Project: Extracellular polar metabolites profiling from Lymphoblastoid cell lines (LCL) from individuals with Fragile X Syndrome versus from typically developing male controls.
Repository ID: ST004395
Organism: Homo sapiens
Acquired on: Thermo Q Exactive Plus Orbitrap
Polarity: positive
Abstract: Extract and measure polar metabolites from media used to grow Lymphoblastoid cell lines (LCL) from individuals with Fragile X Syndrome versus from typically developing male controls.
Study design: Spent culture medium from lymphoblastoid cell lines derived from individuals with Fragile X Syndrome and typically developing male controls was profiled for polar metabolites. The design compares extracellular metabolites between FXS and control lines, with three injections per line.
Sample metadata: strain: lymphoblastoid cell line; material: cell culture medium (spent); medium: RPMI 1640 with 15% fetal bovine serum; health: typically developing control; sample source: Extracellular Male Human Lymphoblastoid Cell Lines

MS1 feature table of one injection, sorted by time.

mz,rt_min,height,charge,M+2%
226.904,11.18,2.0e4,-,-
128.954,11.20,2.8e5,-,-
203.006,11.20,1.4e5,-,-
220.925,11.20,8.0e4,-,-
201.972,11.20,7.0e4,-,-
186.912,11.20,5.6e4,-,-
144.927,11.20,4.5e4,-,-
284.888,11.20,3.6e4,-,-
300.983,11.20,3.4e4,-,-
122.006,11.20,3.3e4,-,-
124.938,11.20,3.3e4,-,-
298.187,11.20,2.9e4,-,-
190.050,11.20,2.9e4,-,-
186.944,11.20,2.8e4,-,-
134.071,11.20,2.8e4,-,-
322.873,11.20,2.6e4,-,-
167.107,11.20,2.3e4,-,-
230.175,11.20,2.2e4,-,-
210.196,11.20,1.9e4,-,-
138.055,11.23,1.9e5,-,-
258.939,11.23,4.5e4,-,-
223.954,11.23,4.4e4,-,-
180.904,11.23,3.7e4,-,-
157.994,11.23,3.5e4,-,-
183.974,11.23,3.5e4,-,-
147.065,11.23,3.3e4,-,-
216.878,11.23,2.9e4,-,-
205.086,11.23,2.4e4,-,-
232.169,11.23,2.3e4,-,-
238.952,11.25,3.9e4,-,-
113.060,11.25,2.8e4,-,-
242.907,11.25,2.6e4,-,-
188.129,11.25,2.5e4,-,-
105.034,11.25,2.4e4,-,-
132.166,11.25,2.3e4,-,-
75.100,11.28,4.5e5,-,-
148.087,11.28,3.3e4,-,-
261.121,11.28,2.9e4,-,-
88.095,11.28,2.7e4,-,-
308.975,11.30,4.5e4,-,-
